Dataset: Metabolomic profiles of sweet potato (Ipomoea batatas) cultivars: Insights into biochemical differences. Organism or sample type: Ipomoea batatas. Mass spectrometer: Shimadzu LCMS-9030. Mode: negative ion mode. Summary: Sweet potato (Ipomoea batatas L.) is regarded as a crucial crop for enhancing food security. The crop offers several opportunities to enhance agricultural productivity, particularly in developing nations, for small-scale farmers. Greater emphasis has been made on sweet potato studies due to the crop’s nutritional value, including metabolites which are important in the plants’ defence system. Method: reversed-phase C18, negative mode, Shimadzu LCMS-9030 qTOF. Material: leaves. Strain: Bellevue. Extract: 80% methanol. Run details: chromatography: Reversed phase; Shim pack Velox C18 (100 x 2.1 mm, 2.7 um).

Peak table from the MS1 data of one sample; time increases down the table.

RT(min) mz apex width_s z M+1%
3.64 445.097 8.7e2 5 - -
3.64 611.157 8.3e2 2 - -
3.64 399.130 1.9e3 4 - -
3.64 427.125 1.3e3 4 - -
3.64 987.240 1.2e3 4 - -
3.64 167.035 8.7e2 4 - -
3.64 692.166 2.5e3 6 - -
3.64 351.130 1.8e3 3 1 22
3.64 429.238 8.6e2 4 - -
3.65 535.631 2.5e3 4 - -
3.65 907.218 1.2e3 3 - -
3.65 732.176 1.2e3 10 - -
3.65 458.115 1.0e3 3 - -
3.65 689.148 1.0e3 1 - -
3.65 557.639 1.0e3 3 - -
3.65 562.134 8.5e2 3 - -
3.65 829.187 1.1e3 3 - -
3.65 353.210 9.2e2 2 - -
3.65 523.120 8.5e2 3 - -
3.65 451.104 2.7e3 3 1 33
3.65 483.118 2.6e3 4 - -
3.65 691.149 2.6e3 5 - -
3.65 524.125 9.0e2 4 - -
3.65 547.115 8.6e2 1 - -
3.66 341.091 3.7e3 4 - -
3.66 395.193 2.5e3 5 - -
3.66 482.627 2.0e3 4 - -
3.66 969.246 1.6e3 4 - -
3.66 692.672 1.5e3 4 2 117
3.66 732.679 8.5e2 5 - -
3.66 867.202 3.6e3 8 - -
3.66 507.115 1.5e3 4 - -
3.66 865.201 9.3e2 4 - -
3.66 557.063 8.5e2 2 - -
3.66 319.140 8.4e2 3 - -
3.66 435.106 1.9e3 6 - -
3.66 483.618 1.3e3 3 - -
3.67 911.190 3.2e3 3 1 46
3.67 789.192 1.7e3 10 - -
3.67 839.191 1.4e3 3 - -
